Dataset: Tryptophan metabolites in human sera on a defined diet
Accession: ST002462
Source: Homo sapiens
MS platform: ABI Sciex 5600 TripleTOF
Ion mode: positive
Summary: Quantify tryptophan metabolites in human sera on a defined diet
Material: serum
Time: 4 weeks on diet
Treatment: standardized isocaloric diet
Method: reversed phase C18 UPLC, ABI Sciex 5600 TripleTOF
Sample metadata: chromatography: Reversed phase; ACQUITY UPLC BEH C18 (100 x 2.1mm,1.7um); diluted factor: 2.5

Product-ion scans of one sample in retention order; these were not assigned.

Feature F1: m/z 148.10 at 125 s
# Strong
55.90, 60.96, 74.99, 103.01
# Medium
72.90, 101.99

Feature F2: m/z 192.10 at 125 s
# Strong
58.96, 145.96
# Medium
65.01, 86.95, 88.00, 94.02, 99.97, 109.85, 127.99, 146.00, 149.98, 173.97, 191.97, 192.06
# Weak
51.00, 55.90, 72.90, 77.00, 92.01, 104.00, 104.95, 130.86, 150.84, 150.86, 192.03

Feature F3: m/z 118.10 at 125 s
# Strong
58.04, 72.90
# Medium
55.91, 59.04, 59.90, 71.90, 118.03
# Weak
57.91, 58.91, 74.06, 76.89, 89.89, 89.90, 91.01, 118.06

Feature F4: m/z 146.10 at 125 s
# Strong
99.97, 145.99
# Medium
55.91, 56.91, 57.96, 58.96, 59.90, 71.89, 77.00, 91.00, 100.06, 100.88, 100.90, 118.01
# Weak
55.03, 72.90

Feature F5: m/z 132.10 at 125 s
# Strong
90.86
# Medium
55.91, 71.89, 72.90, 73.90, 86.06, 90.90, 132.01, 132.02
# Weak
51.00, 62.90, 86.06, 89.90, 90.93, 113.91

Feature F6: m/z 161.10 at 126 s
# Strong
84.92
# Medium
55.91, 72.01, 72.90, 74.90, 98.91

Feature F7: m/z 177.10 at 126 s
# Strong
55.90, 72.90
# Medium
56.91, 71.89, 89.90, 90.86, 94.85, 96.91, 117.88, 135.86, 148.96
# Weak
57.91, 59.90, 65.01, 70.92, 73.90, 77.00, 84.92, 90.86, 91.01, 107.85, 124.91, 135.88

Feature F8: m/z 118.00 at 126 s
# Strong
55.91, 58.04, 72.90
# Medium
57.91, 59.04, 59.05, 71.89, 118.03
# Weak
91.01, 98.91

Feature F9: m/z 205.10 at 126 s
# Strong
56.91, 65.01, 72.90, 130.85, 145.86, 171.87, 186.88
# Medium
96.91, 123.06

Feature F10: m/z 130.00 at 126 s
# Strong
55.91, 103.01
# Medium
50.99, 56.02, 59.90, 67.02, 71.90, 72.90, 84.00

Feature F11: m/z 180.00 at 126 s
# Strong
180.01
# Medium
51.00, 55.91, 107.99, 134.04, 163.01, 179.98

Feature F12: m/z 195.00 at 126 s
# Strong
130.86, 132.88
